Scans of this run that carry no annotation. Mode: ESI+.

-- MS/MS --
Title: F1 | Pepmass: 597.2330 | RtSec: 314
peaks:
107.0891 [94]
225.1093 [77]
235.0942 [81]
239.1174 [77]
260.8533 [75]
353.1596 [86]
466.7320 [84]
553.2482 [77]
565.3193 [77]
595.3468 [100]

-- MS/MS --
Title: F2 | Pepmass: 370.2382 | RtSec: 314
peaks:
129.9726 [64]
142.9564 [47]
284.1549 [65]
303.0945 [48]
308.2541 [100]
309.2664 [51]
311.2089 [49]
333.3812 [60]
356.4243 [51]
368.2837 [66]

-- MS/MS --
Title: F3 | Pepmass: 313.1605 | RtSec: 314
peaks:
176.0664 [79]
185.9065 [61]
236.1052 [71]
252.0139 [71]
252.0771 [74]
254.1445 [64]
271.1772 [62]
296.1983 [60]
302.6754 [56]
311.1586 [100]

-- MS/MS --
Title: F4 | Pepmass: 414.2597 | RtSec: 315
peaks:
109.1000 [65]
111.1191 [96]
206.1978 [82]
281.1405 [78]
295.1340 [100]
312.0564 [80]
334.7851 [71]
383.7650 [69]
390.3618 [62]
414.2639 [60]

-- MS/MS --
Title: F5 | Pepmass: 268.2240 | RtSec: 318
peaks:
99.9832 [80]
123.1211 [93]
129.0623 [78]
135.0074 [88]
155.0063 [100]
178.0577 [90]
193.9996 [85]
218.9656 [85]
238.1584 [78]
266.2191 [75]

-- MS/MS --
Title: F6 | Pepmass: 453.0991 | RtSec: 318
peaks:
135.0023 [47]
145.0651 [48]
247.0130 [43]
247.1319 [59]
268.9601 [59]
321.9521 [48]
326.9740 [69]
332.9491 [51]
393.3006 [100]
435.2405 [48]

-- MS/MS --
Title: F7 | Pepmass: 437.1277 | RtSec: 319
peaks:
161.9776 [100]
188.0944 [91]
215.1863 [72]
293.1990 [73]
303.1500 [89]
352.8979 [83]
357.4432 [67]
385.1230 [84]
390.9559 [69]
417.0757 [92]

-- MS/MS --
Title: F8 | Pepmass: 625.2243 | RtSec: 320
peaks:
172.1071 [84]
340.2875 [89]
377.6846 [91]
399.2664 [91]
419.3180 [100]
481.1275 [95]
509.2845 [93]
581.6792 [89]
597.4841 [86]
623.3408 [100]

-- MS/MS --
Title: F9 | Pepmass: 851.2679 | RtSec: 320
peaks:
359.0365 [70]
376.9502 [38]
437.1969 [100]
438.2012 [74]
494.9797 [35]
499.3147 [41]
605.0377 [39]
675.8218 [38]
750.1772 [41]
847.4909 [43]

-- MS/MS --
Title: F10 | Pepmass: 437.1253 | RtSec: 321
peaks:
113.0616 [71]
142.9540 [56]
311.2310 [52]
323.0849 [69]
343.0757 [65]
365.0264 [71]
388.1358 [76]
430.7269 [59]
435.2279 [100]
435.2704 [65]

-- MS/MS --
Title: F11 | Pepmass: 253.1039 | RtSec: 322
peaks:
137.1424 [77]
155.1101 [100]
171.0800 [66]
184.1741 [88]
193.9981 [77]
195.0958 [75]
235.9737 [79]
251.1617 [66]
253.1049 [70]

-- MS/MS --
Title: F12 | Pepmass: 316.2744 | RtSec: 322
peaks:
106.0496 [58]
149.0660 [58]
181.0895 [76]
191.9373 [80]
269.2719 [96]
270.2800 [58]
280.1604 [59]
281.2940 [58]
282.2706 [100]
314.3332 [86]

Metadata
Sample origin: Homo sapiens
Instrument: maXis
Material: skin swab
Extract: ethanol-water (1:1)
Method: electrospray ionization (positive), C18 reverse phase, maXis Impact
Clinical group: healthy
Project: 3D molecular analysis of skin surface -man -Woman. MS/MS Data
